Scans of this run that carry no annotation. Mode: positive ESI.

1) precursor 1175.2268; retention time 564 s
m/z:
1009.0903, 1049.1240, 1067.1334, 1084.1605, 1085.1655, 1086.1624, 1106.1860, 1116.1868, 1117.1887, 1118.1880, 1124.1892, 1125.1971, 1126.1914, 1142.2003, 1143.2042, 1144.2035, 1145.2072, 1156.2161, 1157.2216, 1158.2180, 1175.2303
rel. int.:
27, 25, 36, 84, 47, 37, 23, 60, 30, 21, 124, 80, 61, 198, 126, 79, 34, 74, 65, 40, 999

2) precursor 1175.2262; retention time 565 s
m/z:
1009.0894, 1067.1385, 1068.1389, 1084.1595, 1085.1622, 1086.1577, 1087.1561, 1096.1956, 1098.1785, 1100.1664, 1106.1770, 1115.2037, 1116.1896, 1117.1917, 1118.1891, 1124.1904, 1125.1917, 1126.1929, 1127.1835, 1142.2009, 1143.2020, 1144.2010, 1145.2035, 1146.2175, 1156.2185, 1157.2185, 1158.2186, 1159.2183, 1175.2294
rel. int.:
28, 30, 18, 88, 45, 36, 18, 22, 17, 13, 20, 18, 45, 32, 22, 118, 74, 53, 25, 197, 117, 77, 36, 30, 82, 53, 37, 18, 999

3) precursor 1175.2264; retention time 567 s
m/z:
1009.0889, 1010.0897, 1049.1246, 1056.1659, 1067.1376, 1068.1344, 1084.1573, 1085.1603, 1086.1580, 1087.1610, 1096.1947, 1099.1715, 1106.1759, 1114.2039, 1116.1858, 1117.1885, 1118.1805, 1124.1897, 1125.1931, 1126.1918, 1127.1877, 1142.2019, 1143.2064, 1144.2028, 1145.1980, 1146.2148, 1156.2177, 1157.2229, 1158.2170, 1159.2222, 1175.2302
rel. int.:
26, 16, 20, 21, 33, 20, 75, 46, 48, 19, 23, 26, 27, 20, 39, 27, 18, 142, 85, 58, 22, 185, 120, 96, 31, 30, 82, 53, 46, 19, 999

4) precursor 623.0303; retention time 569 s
m/z:
289.9459, 331.9548, 351.9620, 353.9561, 393.9685, 413.9767, 415.9713, 455.9869, 475.9943, 477.9895, 540.0071, 558.0179, 623.0311
rel. int.:
154, 290, 178, 122, 306, 244, 145, 214, 233, 393, 681, 283, 999

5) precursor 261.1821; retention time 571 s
m/z:
165.9771, 261.1822
rel. int.:
82, 999

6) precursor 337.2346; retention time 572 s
m/z:
335.2186, 337.2352
rel. int.:
116, 999

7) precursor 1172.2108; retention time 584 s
m/z:
1082.1422, 1114.1796, 1122.1759, 1123.1826, 1140.1880, 1141.1942, 1142.1899, 1154.2017, 1172.2139
rel. int.:
61, 34, 81, 66, 144, 72, 53, 58, 999

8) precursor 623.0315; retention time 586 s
m/z:
125.9916, 289.9441, 331.9549, 351.9593, 393.9698, 413.9749, 415.9737, 455.9885, 475.9925, 477.9895, 540.0067, 558.0173, 623.0333
rel. int.:
175, 130, 222, 157, 511, 186, 242, 322, 297, 449, 774, 301, 999

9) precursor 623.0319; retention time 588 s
m/z:
269.9380, 289.9431, 331.9532, 351.9604, 393.9708, 413.9781, 415.9740, 455.9898, 475.9950, 477.9901, 540.0076, 558.0181, 623.0312
rel. int.:
163, 201, 212, 176, 392, 242, 184, 316, 281, 411, 782, 307, 999

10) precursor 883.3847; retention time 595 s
m/z:
452.2725, 453.1882, 454.1918, 455.1934
rel. int.:
113, 999, 235, 42

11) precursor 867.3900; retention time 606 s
m/z:
437.1932, 438.1967, 439.1996, 453.1868, 454.1902
rel. int.:
999, 232, 28, 410, 104

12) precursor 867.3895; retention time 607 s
m/z:
437.1927, 438.1966, 439.2007, 453.1869, 454.1898
rel. int.:
999, 259, 28, 388, 98

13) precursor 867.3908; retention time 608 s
m/z:
437.1935, 438.1963, 439.2016, 452.2715, 453.1866, 454.1897
rel. int.:
999, 282, 30, 27, 379, 90

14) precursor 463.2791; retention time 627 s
m/z:
74.0592, 351.2261, 377.2401, 395.2521, 422.2620, 438.2255, 463.2799
rel. int.:
141, 278, 148, 999, 134, 110, 599

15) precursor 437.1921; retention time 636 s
m/z:
95.0846, 299.2580, 437.1925
rel. int.:
44, 264, 999

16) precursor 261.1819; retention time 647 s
m/z:
156.0811, 183.0910, 184.0932, 261.1821
rel. int.:
58, 195, 40, 999

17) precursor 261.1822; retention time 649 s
m/z:
129.0691, 136.9319, 183.0909, 261.1823
rel. int.:
53, 47, 172, 999

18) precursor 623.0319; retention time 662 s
m/z:
289.9416, 331.9539, 351.9608, 393.9695, 413.9743, 415.9673, 455.9878, 475.9945, 477.9893, 540.0059, 558.0150, 623.0317
rel. int.:
178, 235, 166, 283, 244, 135, 216, 361, 308, 707, 224, 999

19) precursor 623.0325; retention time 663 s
m/z:
289.9436, 331.9564, 393.9702, 413.9781, 415.9741, 455.9874, 475.9928, 477.9900, 540.0059, 558.0156, 623.0325
rel. int.:
195, 216, 309, 207, 179, 233, 378, 402, 735, 286, 999

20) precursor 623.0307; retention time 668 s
m/z:
269.9368, 331.9543, 393.9698, 415.9706, 455.9879, 475.9955, 477.9880, 540.0065, 558.0149, 623.0326
rel. int.:
178, 227, 515, 204, 306, 341, 331, 767, 258, 999

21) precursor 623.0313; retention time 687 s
m/z:
125.9921, 269.9365, 331.9518, 351.9588, 393.9717, 413.9759, 455.9896, 475.9921, 477.9898, 540.0067, 558.0176, 623.0323
rel. int.:
152, 136, 224, 176, 427, 211, 233, 285, 432, 716, 329, 999

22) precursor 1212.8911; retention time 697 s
m/z:
1208.6531, 1208.9005, 1209.1520, 1209.4048, 1209.6512, 1209.9048, 1210.1561, 1212.8939
rel. int.:
70, 168, 224, 230, 164, 106, 53, 999

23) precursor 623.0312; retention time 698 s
m/z:
393.9711, 415.9713, 475.9959, 477.9887, 540.0085, 558.0187, 623.0330
rel. int.:
331, 228, 284, 321, 805, 291, 999

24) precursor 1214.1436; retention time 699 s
m/z:
1212.1406, 1212.3933, 1214.1472
rel. int.:
416, 999, 602

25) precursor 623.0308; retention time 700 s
m/z:
331.9540, 393.9700, 413.9754, 415.9734, 455.9861, 477.9896, 540.0073, 623.0319
rel. int.:
271, 306, 261, 160, 222, 391, 691, 999

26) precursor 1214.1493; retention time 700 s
m/z:
1208.6375, 1208.8876, 1209.3872, 1212.1449, 1212.3923, 1212.6431, 1214.1472
rel. int.:
45, 43, 40, 266, 759, 999, 407

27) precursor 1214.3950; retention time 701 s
m/z:
1209.3931, 1212.1444, 1212.3911, 1212.6429, 1212.8931, 1214.3984
rel. int.:
47, 228, 694, 992, 999, 313

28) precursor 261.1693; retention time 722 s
m/z:
104.9824, 106.9973, 118.9973, 121.0133, 122.0134, 122.9918, 133.0130, 135.0287, 136.0297, 137.0088, 149.0447, 150.0454, 151.0238, 152.0248, 153.0037, 163.0600, 165.0391, 167.0552, 169.0342, 171.0141, 177.0762, 179.0558, 191.0914, 192.0927, 195.0870, 205.1068, 207.0876, 209.1014, 219.1235, 220.1257, 233.1385, 234.1397, 235.1209, 237.1333, 251.1497, 261.1700
rel. int.:
66, 75, 210, 635, 106, 75, 129, 951, 104, 438, 491, 61, 623, 80, 155, 309, 90, 119, 248, 64, 163, 81, 301, 63, 69, 77, 94, 104, 451, 113, 508, 122, 94, 157, 304, 999

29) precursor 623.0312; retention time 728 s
m/z:
331.9542, 351.9612, 393.9699, 413.9784, 415.9723, 455.9904, 475.9924, 477.9915, 540.0067, 558.0177, 623.0314
rel. int.:
292, 154, 217, 216, 200, 198, 257, 248, 642, 220, 999

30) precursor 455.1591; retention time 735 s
m/z:
119.0847, 135.0799, 455.1590
rel. int.:
70, 41, 999

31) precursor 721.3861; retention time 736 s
m/z:
289.2146, 291.1451, 455.1599, 456.1640, 457.1593, 721.3930
rel. int.:
66, 54, 999, 265, 220, 71

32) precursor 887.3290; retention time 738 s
m/z:
119.0856, 455.1593, 456.1624, 457.1571, 458.1617
rel. int.:
30, 999, 214, 218, 31

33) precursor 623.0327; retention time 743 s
m/z:
289.9439, 331.9541, 393.9689, 415.9735, 455.9863, 475.9933, 477.9917, 540.0066, 623.0314
rel. int.:
160, 261, 355, 216, 244, 315, 466, 884, 999

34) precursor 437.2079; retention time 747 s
m/z:
149.0227, 160.9901, 167.9973, 177.0024, 186.0068, 195.0126, 204.0190, 204.9809, 217.0527, 222.9911, 235.0635, 241.0026, 247.0642, 253.0736, 261.0436, 265.0732, 270.1000, 271.0837, 279.0542, 279.1059, 297.0644, 298.1313, 307.1372, 315.0768, 316.1431, 335.1168, 353.1271, 409.1798, 437.2073
rel. int.:
100, 50, 85, 84, 94, 253, 98, 158, 172, 145, 114, 82, 66, 85, 315, 56, 97, 55, 222, 179, 304, 280, 543, 83, 71, 58, 68, 63, 999

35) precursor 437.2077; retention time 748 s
m/z:
113.0271, 149.0228, 167.9969, 177.0019, 186.0073, 195.0127, 204.0179, 204.9816, 217.0525, 222.9917, 235.0643, 241.0014, 242.0695, 247.0642, 251.0751, 253.0751, 261.0435, 262.0477, 265.0751, 270.1006, 271.0857, 279.0547, 279.1067, 283.0842, 297.0646, 298.0672, 298.1324, 307.1378, 308.1422, 315.0746, 316.1429, 335.1179, 353.1266, 391.1793, 409.1823, 437.2079
rel. int.:
55, 80, 51, 97, 92, 180, 120, 190, 117, 146, 135, 77, 42, 53, 110, 113, 333, 49, 61, 71, 56, 246, 239, 32, 260, 37, 288, 683, 56, 48, 44, 59, 76, 38, 47, 999

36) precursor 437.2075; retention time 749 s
m/z:
149.0225, 160.9916, 167.9969, 177.0024, 186.0073, 195.0125, 204.0179, 204.9803, 217.0538, 222.9911, 229.0081, 235.0645, 241.0022, 242.0700, 247.0638, 251.0752, 253.0768, 261.0436, 262.0471, 265.0755, 270.1027, 279.0546, 279.1067, 297.0648, 298.0689, 298.1320, 307.1381, 316.1422, 335.1179, 353.1270, 409.1864, 437.2072
rel. int.:
97, 44, 69, 84, 106, 215, 117, 170, 115, 140, 36, 132, 93, 51, 67, 73, 84, 325, 39, 51, 55, 281, 181, 230, 37, 287, 622, 33, 59, 69, 53, 999

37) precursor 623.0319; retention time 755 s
m/z:
345.2401, 346.2418, 477.9889, 540.0087, 623.0328
rel. int.:
643, 209, 139, 402, 999

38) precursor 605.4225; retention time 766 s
m/z:
301.1409, 302.1444, 325.2339, 605.4225
rel. int.:
313, 103, 42, 999

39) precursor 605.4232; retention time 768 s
m/z:
301.1411, 302.1447, 325.2339, 605.4221
rel. int.:
435, 131, 56, 999

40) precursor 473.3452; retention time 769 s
m/z:
112.0274, 322.2266, 322.7281, 473.3437
rel. int.:
45, 147, 49, 999

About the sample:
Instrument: impact II
Run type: blank
Method: positive mode, impact II
Project: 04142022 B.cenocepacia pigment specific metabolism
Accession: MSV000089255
